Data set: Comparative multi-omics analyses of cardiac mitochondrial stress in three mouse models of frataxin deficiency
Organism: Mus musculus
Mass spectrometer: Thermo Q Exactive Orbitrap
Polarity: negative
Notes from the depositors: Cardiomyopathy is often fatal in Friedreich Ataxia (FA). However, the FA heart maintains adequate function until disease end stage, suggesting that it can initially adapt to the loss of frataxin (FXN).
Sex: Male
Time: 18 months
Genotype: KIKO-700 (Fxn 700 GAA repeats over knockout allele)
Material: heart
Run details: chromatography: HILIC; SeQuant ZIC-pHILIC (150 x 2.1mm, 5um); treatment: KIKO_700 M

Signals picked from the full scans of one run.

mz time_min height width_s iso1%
356.999 13.45 5.2e5 14 8
105.019 13.47 2.8e5 330 -
178.973 13.62 2.7e5 118 -
207.014 13.69 1.4e6 22 7
129.019 13.69 5.2e5 64 -
122.025 13.69 2.6e5 15 -
135.030 13.71 3.3e6 25 4
155.002 13.84 2.5e5 65 -
611.144 13.86 1.9e6 14 24
305.069 13.86 1.7e6 14 26
633.126 13.86 2.2e5 16 24
191.020 13.93 4.0e5 60 -
89.024 14.00 4.4e6 11 -
89.024 14.11 4.4e6 96 -
141.017 14.11 1.4e6 54 -
332.030 14.20 1.2e6 17 21
665.068 14.20 6.6e5 16 21
687.050 14.20 1.7e5 16 19
289.068 14.28 9.5e5 13 11
194.906 14.28 1.8e5 33 -
271.057 14.31 2.7e5 13 12
88.988 14.40 2.5e5 19 -
387.035 14.44 2.3e5 7 14
96.960 14.46 1.7e6 5 -
194.936 14.49 2.4e5 21 -
366.026 14.49 1.7e5 16 9
96.960 14.53 2.8e6 5 -
122.025 14.53 2.7e5 57 -
194.927 14.55 5.8e6 13 0
216.909 14.55 4.7e5 16 -
98.956 14.55 2.1e5 16 -
535.084 14.55 1.6e5 26 44
433.983 14.58 1.6e5 13 -
336.016 14.60 1.0e6 17 8
204.999 14.60 6.5e5 24 7
302.966 14.60 4.9e5 15 7
232.010 14.60 2.6e5 20 -
174.937 14.60 1.7e5 20 -
88.004 14.66 1.0e6 23 -
138.971 14.73 1.6e5 14 -
101.024 14.82 4.8e5 30 -
122.025 14.89 2.6e5 8 -
178.973 14.89 2.5e5 170 -
129.019 14.98 7.2e5 46 -
173.009 14.98 6.3e5 16 7
87.009 14.98 4.6e5 182 -
155.002 15.03 2.6e5 16 -
111.009 15.07 2.8e5 49 -
191.020 15.09 5.3e6 28 7
101.024 15.09 5.1e5 19 -
201.025 15.16 2.3e5 282 -
117.019 15.27 1.9e6 8 -
101.024 15.30 5.2e5 16 -
122.025 15.30 2.8e5 16 -
112.052 15.32 1.2e6 15 -
230.530 15.32 4.4e5 16 15
462.067 15.34 2.9e5 16 17
155.002 15.34 2.5e5 10 -
117.019 15.45 1.9e6 58 -
122.025 15.61 2.6e5 7 -
155.002 15.71 2.5e5 23 -
145.098 15.79 1.3e6 22 6
122.025 15.84 2.7e5 16 -
122.025 16.11 3.0e5 14 -
112.052 16.13 1.2e6 51 -
88.004 16.13 1.0e6 77 -
129.019 16.13 5.3e5 117 -
122.025 16.22 3.0e5 9 -
255.107 16.27 1.5e5 27 -
173.104 16.31 1.3e6 24 6
122.025 16.36 2.9e5 13 -
117.019 16.42 1.8e6 34 -
112.052 16.42 1.1e6 34 -
155.002 16.45 2.4e5 24 -
122.025 16.61 3.3e5 11 -
194.906 16.67 9.3e5 83 -
101.024 16.67 5.0e5 83 -
75.009 16.70 7.9e5 323 -
195.906 16.70 1.5e5 82 -
87.009 16.72 4.6e5 71 -
155.002 16.72 2.6e5 18 -
217.003 16.74 3.4e5 283 -
122.025 16.95 3.2e5 10 -
112.052 16.99 1.0e6 18 -
117.019 17.04 1.8e6 37 -
127.015 17.04 3.2e5 252 -
155.002 17.04 2.5e5 19 -
122.025 17.08 3.1e5 12 -
116.928 17.11 1.2e6 76 -
110.025 17.11 3.6e5 416 -
134.895 17.18 8.0e5 79 -
136.891 17.18 2.5e5 79 -
89.024 17.22 3.7e6 27 -
88.004 17.22 1.0e6 27 -
124.040 17.22 2.3e5 287 -
112.986 17.27 5.6e5 290 -
221.025 17.27 5.0e5 219 -
179.014 17.27 4.3e5 187 -
155.002 17.27 2.4e5 8 -
112.052 17.31 9.8e5 10 -
96.970 17.38 4.5e5 10 -
88.004 17.43 1.0e6 10 -
75.009 17.43 8.0e5 37 -
122.025 17.43 3.4e5 12 -
155.002 17.43 2.6e5 10 -
136.040 17.43 1.6e5 511 -
112.052 17.45 9.7e5 10 -
223.020 17.47 1.5e5 55 8
99.006 17.49 1.8e5 167 -
